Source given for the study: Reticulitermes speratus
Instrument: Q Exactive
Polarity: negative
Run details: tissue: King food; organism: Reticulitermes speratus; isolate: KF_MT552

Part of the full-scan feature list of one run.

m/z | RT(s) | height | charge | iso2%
372.9019 | 829 | 1.3e4 | - | -
285.0982 | 829 | 9.6e3 | - | -
301.1295 | 831 | 1.4e4 | - | -
469.8324 | 831 | 1.3e4 | - | -
238.9569 | 831 | 1.2e4 | - | -
271.0825 | 831 | 9.0e3 | - | -
391.8883 | 833 | 3.1e4 | - | -
366.8874 | 833 | 2.5e4 | - | -
309.9574 | 833 | 1.2e4 | - | -
349.9060 | 835 | 1.3e4 | - | -
313.9684 | 835 | 9.6e3 | - | -
478.8175 | 837 | 5.6e4 | - | -
237.9300 | 837 | 5.6e4 | - | -
262.8585 | 837 | 5.2e4 | - | -
344.8653 | 837 | 5.0e4 | - | -
227.8941 | 837 | 4.9e4 | - | -
360.8816 | 837 | 4.9e4 | - | -
299.9189 | 837 | 4.7e4 | - | -
337.8626 | 837 | 4.7e4 | - | -
241.9463 | 837 | 4.3e4 | - | -
229.9367 | 837 | 4.0e4 | - | -
326.8469 | 837 | 3.8e4 | - | -
466.8354 | 837 | 3.6e4 | - | -
436.8164 | 837 | 3.4e4 | - | -
336.8796 | 837 | 3.3e4 | - | -
264.0303 | 837 | 3.1e4 | - | -
271.0074 | 837 | 2.8e4 | - | -
377.8442 | 837 | 2.7e4 | - | -
342.0079 | 837 | 2.7e4 | - | -
317.8806 | 837 | 2.6e4 | - | -
336.8589 | 837 | 1.9e4 | - | -
277.9039 | 837 | 1.8e4 | - | -
237.9073 | 837 | 1.6e4 | - | -
240.9025 | 837 | 1.5e4 | - | -
257.2122 | 839 | 3.3e4 | - | -
311.2230 | 839 | 1.2e4 | - | -
307.9377 | 839 | 9.6e3 | - | -
347.1351 | 839 | 9.6e3 | - | -
309.9214 | 841 | 2.2e4 | - | -
262.9118 | 841 | 1.8e4 | - | -
550.8008 | 841 | 1.6e4 | - | -
312.9130 | 841 | 1.5e4 | - | -
298.1566 | 841 | 1.4e4 | - | -
237.8879 | 841 | 9.8e3 | - | -
334.9546 | 841 | 9.5e3 | - | -
376.8913 | 846 | 1.6e4 | - | -
423.8372 | 846 | 1.2e4 | - | -
353.8834 | 846 | 1.0e4 | - | -
397.3329 | 846 | 9.7e3 | - | -
453.8589 | 848 | 1.5e4 | - | -
469.1396 | 848 | 1.3e4 | - | -
395.8653 | 848 | 9.7e3 | - | -
329.1244 | 849 | 9.1e3 | - | -
340.8908 | 851 | 1.4e4 | - | -
281.0031 | 851 | 1.1e4 | - | -
357.9246 | 853 | 1.4e4 | - | -
339.2907 | 853 | 1.2e4 | - | -
333.1560 | 853 | 1.1e4 | - | -
324.9428 | 853 | 1.0e4 | - | -
294.9469 | 855 | 3.2e4 | - | -
345.1558 | 855 | 1.8e4 | - | -
521.2154 | 855 | 1.4e4 | - | -
405.8644 | 855 | 1.4e4 | - | -
246.9652 | 855 | 1.0e4 | - | -
414.3232 | 857 | 4.1e4 | - | -
480.1720 | 857 | 1.0e4 | - | -
341.1241 | 857 | 9.4e3 | - | -
417.2866 | 859 | 1.6e4 | - | -
325.8625 | 859 | 1.4e4 | - | -
373.1512 | 859 | 1.1e4 | - | -
341.1964 | 859 | 9.9e3 | - | -
344.8652 | 861 | 2.6e4 | - | -
375.1668 | 861 | 2.1e4 | - | -
336.8798 | 861 | 1.7e4 | - | -
387.8761 | 861 | 1.6e4 | - | -
412.8543 | 861 | 1.2e4 | - | -
431.1929 | 861 | 1.2e4 | - | -
358.8105 | 861 | 1.2e4 | - | -
242.1759 | 861 | 9.5e3 | - | -
388.8760 | 863 | 5.4e4 | - | -
363.8768 | 863 | 5.1e4 | - | -
455.7879 | 863 | 4.9e4 | - | -
342.8552 | 863 | 4.8e4 | - | -
299.9609 | 863 | 4.7e4 | - | -
337.8622 | 863 | 4.6e4 | - | -
281.9502 | 863 | 4.5e4 | - | -
478.8175 | 863 | 4.3e4 | - | -
290.8541 | 863 | 4.3e4 | - | -
262.8584 | 863 | 4.2e4 | - | -
340.8601 | 863 | 3.8e4 | - | -
251.9825 | 863 | 3.7e4 | - | -
326.8465 | 863 | 3.6e4 | - | -
392.8714 | 863 | 3.6e4 | - | -
387.8341 | 863 | 3.0e4 | - | -
315.8936 | 863 | 2.8e4 | - | -
385.8343 | 863 | 2.6e4 | - | -
285.0982 | 863 | 2.5e4 | - | -
265.8510 | 863 | 2.1e4 | - | -
258.9164 | 866 | 3.0e4 | - | -
290.9340 | 866 | 1.2e4 | - | -
305.9176 | 866 | 1.0e4 | - | -
346.8025 | 866 | 9.2e3 | - | -
287.1139 | 868 | 1.6e4 | - | -
297.8275 | 868 | 1.3e4 | - | -
335.9249 | 868 | 1.2e4 | - | -
240.9024 | 870 | 1.2e4 | - | -
242.8873 | 870 | 1.1e4 | - | -
369.8781 | 870 | 1.1e4 | - | -
401.1823 | 870 | 1.1e4 | - | -
468.8181 | 870 | 9.8e3 | - | -
285.2075 | 870 | 9.3e3 | - | -
278.9875 | 872 | 1.6e4 | - | -
273.1347 | 872 | 1.6e4 | - | -
231.0058 | 872 | 1.2e4 | - | -
299.1501 | 872 | 1.2e4 | - | -
320.9514 | 872 | 1.0e4 | - | -
375.8442 | 874 | 1.7e4 | - | -
254.9759 | 874 | 1.5e4 | - | -
407.8624 | 874 | 1.5e4 | - | -
298.2471 | 874 | 1.2e4 | - | -
425.8644 | 876 | 1.8e4 | - | -
486.7894 | 876 | 1.5e4 | - | -
698.9131 | 876 | 1.5e4 | - | -
376.8914 | 876 | 1.3e4 | - | -
310.8580 | 876 | 9.1e3 | - | -
439.8151 | 878 | 2.2e4 | - | -
351.9052 | 878 | 1.9e4 | - | -
382.8749 | 878 | 1.7e4 | - | -
226.9656 | 878 | 1.4e4 | - | -
313.1654 | 878 | 1.3e4 | - | -
324.9084 | 878 | 1.1e4 | - | -
315.8503 | 878 | 1.0e4 | - | -
323.8728 | 878 | 9.3e3 | - | -
440.9253 | 878 | 9.2e3 | - | -
329.1245 | 880 | 1.7e4 | - | -
295.2280 | 880 | 1.2e4 | - | -
359.8716 | 880 | 1.1e4 | - | -
261.8511 | 884 | 1.9e4 | - | -
441.8099 | 884 | 1.5e4 | - | -
378.7791 | 884 | 1.3e4 | - | -
409.3331 | 884 | 1.3e4 | - | -
260.9024 | 884 | 1.1e4 | - | -
277.8770 | 884 | 1.0e4 | - | -
242.1760 | 884 | 9.6e3 | - | -
327.8777 | 886 | 3.7e4 | - | -
243.0874 | 886 | 1.3e4 | - | -
279.8568 | 886 | 1.3e4 | - | -
305.9179 | 886 | 1.2e4 | - | -
406.8490 | 886 | 9.7e3 | - | -
269.1399 | 886 | 9.7e3 | - | -
239.1287 | 886 | 9.4e3 | - | -
331.1764 | 886 | 9.0e3 | - | -
457.7873 | 886 | 8.9e3 | - | -
232.9316 | 888 | 5.7e4 | 1 | -
320.8647 | 888 | 5.4e4 | - | -
353.8555 | 888 | 5.2e4 | - | -
351.8684 | 888 | 4.5e4 | - | -
229.9370 | 888 | 3.4e4 | - | -
274.8592 | 888 | 3.4e4 | - | -
340.8599 | 888 | 2.8e4 | - | -
379.8648 | 888 | 2.8e4 | - | -
493.8207 | 888 | 2.1e4 | - | -
355.8625 | 888 | 2.1e4 | - | -
471.8318 | 888 | 1.7e4 | - | -
281.0033 | 888 | 1.4e4 | - | -
475.9875 | 888 | 1.3e4 | - | -
237.9075 | 888 | 1.2e4 | - | -
313.9685 | 888 | 1.1e4 | - | -
262.8583 | 888 | 1.1e4 | - | -
232.9250 | 888 | 1.1e4 | - | -
257.9196 | 888 | 9.7e3 | - | -
367.9082 | 888 | 9.5e3 | - | -
378.9815 | 888 | 9.2e3 | - | -
315.1089 | 890 | 1.5e4 | - | -
434.1659 | 890 | 1.3e4 | - | -
382.0007 | 890 | 1.2e4 | - | -
264.9634 | 890 | 1.1e4 | - | -
237.9243 | 890 | 9.0e3 | - | -
327.1809 | 892 | 1.1e4 | - | -
527.3756 | 894 | 2.7e4 | - | -
349.9050 | 894 | 2.1e4 | - | -
337.9527 | 894 | 1.7e4 | - | -
359.9743 | 894 | 1.7e4 | - | -
287.2231 | 896 | 1.8e4 | - | -
417.2128 | 896 | 1.5e4 | - | -
298.1566 | 896 | 1.4e4 | - | -
269.2125 | 896 | 1.2e4 | - | -
245.9467 | 896 | 1.1e4 | - | -
346.8899 | 896 | 9.4e3 | - | -
303.9890 | 896 | 9.1e3 | - | -
489.2787 | 898 | 4.5e4 | - | -
346.0563 | 898 | 1.3e4 | - | -
361.0110 | 900 | 1.4e4 | - | -
231.0872 | 900 | 1.0e4 | - | -
310.8581 | 900 | 9.5e3 | - | -
353.8830 | 902 | 1.9e4 | - | -
335.9248 | 902 | 1.5e4 | - | -
257.1395 | 902 | 1.0e4 | - | -
259.0226 | 902 | 1.0e4 | - | -
323.9099 | 904 | 1.1e4 | - | -
